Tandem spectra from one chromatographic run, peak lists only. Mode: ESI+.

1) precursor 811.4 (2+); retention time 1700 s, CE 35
666.2,10|680.3,43|681.0,14|722.9,13|736.9,100|788.6,18|793.6,10|1066.5,8|1165.5,16|1222.6,7

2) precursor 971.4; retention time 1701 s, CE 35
728.8,46|833.7,42|869.7,30|883.1,63|892.1,90|907.3,100|908.1,48|911.0,35|951.1,84|954.6,89

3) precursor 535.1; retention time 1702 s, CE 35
359.1,100

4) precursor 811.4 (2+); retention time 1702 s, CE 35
666.5,16|680.2,49|681.0,17|722.8,14|736.8,100|737.5,35|788.5,18|793.9,10|1164.5,9|1165.5,16

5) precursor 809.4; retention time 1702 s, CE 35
379.2,10|535.3,11|680.2,27|697.5,15|764.2,21|780.3,100|781.5,76|790.4,26|791.7,71|792.6,24

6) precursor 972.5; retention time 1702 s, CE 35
631.3,25|730.2,20|842.5,19|845.3,17|906.5,46|928.5,64|929.5,16|931.0,14|933.7,24|954.8,100

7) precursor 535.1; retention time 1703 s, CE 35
359.1,100

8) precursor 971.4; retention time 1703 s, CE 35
877.6,32|892.5,33|900.9,100|907.2,58|914.7,29|916.5,31|929.7,37|932.2,67|953.1,45|954.2,70

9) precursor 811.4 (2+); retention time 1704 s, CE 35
666.2,13|680.3,64|722.7,14|736.8,100|737.5,33|788.4,15|793.5,9|1164.6,11|1165.5,16|1222.4,8

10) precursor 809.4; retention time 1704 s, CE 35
680.5,40|683.1,21|712.6,23|745.4,60|774.4,74|779.9,63|780.8,100|781.6,23|789.8,26|791.5,70

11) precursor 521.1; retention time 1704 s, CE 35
345.1,100

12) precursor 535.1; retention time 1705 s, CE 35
359.1,100

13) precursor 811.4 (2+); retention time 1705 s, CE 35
666.3,17|680.2,56|680.9,10|722.8,15|736.3,25|737.0,100|788.3,15|793.6,11|1164.5,9|1165.6,15

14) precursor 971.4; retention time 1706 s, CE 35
607.7,27|728.5,14|856.3,36|879.0,16|910.8,100|928.4,38|930.8,37|935.7,18|952.3,69|964.4,15

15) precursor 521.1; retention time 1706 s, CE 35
345.0,100

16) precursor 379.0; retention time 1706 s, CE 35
310.0,31|311.0,100

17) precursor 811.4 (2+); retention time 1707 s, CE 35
666.1,10|680.4,44|722.8,9|728.0,6|736.9,100|788.3,11|789.0,6|793.6,9|1165.5,16|1222.6,6

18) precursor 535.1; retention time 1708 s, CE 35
359.1,100

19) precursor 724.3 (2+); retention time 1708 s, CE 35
319.1,21|328.2,19|473.1,32|548.2,22|570.1,67|592.2,37|658.3,96|849.1,100|1259.1,20|1315.2,82

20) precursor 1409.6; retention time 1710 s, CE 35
1221.5,100

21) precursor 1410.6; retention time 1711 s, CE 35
1049.1,100

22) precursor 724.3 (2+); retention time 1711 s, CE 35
319.1,22|328.1,19|407.1,23|473.1,29|548.3,25|570.2,67|592.2,17|658.2,73|849.1,92|1315.2,100

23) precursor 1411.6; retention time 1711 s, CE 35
1410.9,100

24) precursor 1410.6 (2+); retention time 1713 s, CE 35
1528.0,100|1589.5,9

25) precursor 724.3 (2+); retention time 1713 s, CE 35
319.1,22|407.0,16|473.1,33|548.1,26|570.2,83|592.3,40|658.2,79|702.1,15|849.2,100|1315.2,99

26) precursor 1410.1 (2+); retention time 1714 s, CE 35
889.5,10|1029.0,11|1174.0,44|1348.2,19|1348.9,22|1963.4,100

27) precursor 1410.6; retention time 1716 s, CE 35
767.8,100

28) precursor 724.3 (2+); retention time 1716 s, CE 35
319.1,22|407.1,17|473.1,23|548.2,40|570.1,99|592.2,34|635.1,18|658.2,90|849.2,90|1315.2,100

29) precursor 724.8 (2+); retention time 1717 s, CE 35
407.0,30|473.1,58|570.3,100|592.3,23|658.1,60|658.8,49|702.3,21|849.1,67|1315.2,89|1316.3,24

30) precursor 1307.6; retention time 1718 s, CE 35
829.3,2|1155.0,42|1282.2,100|1283.3,3

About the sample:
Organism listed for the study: Spinacia oleracea
MS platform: LTQ-FT (Thermo Fisher Scientific)
This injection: cultivar: Wasesaradaakari; organism: Spinacia oleracea; tissue: leaf
Data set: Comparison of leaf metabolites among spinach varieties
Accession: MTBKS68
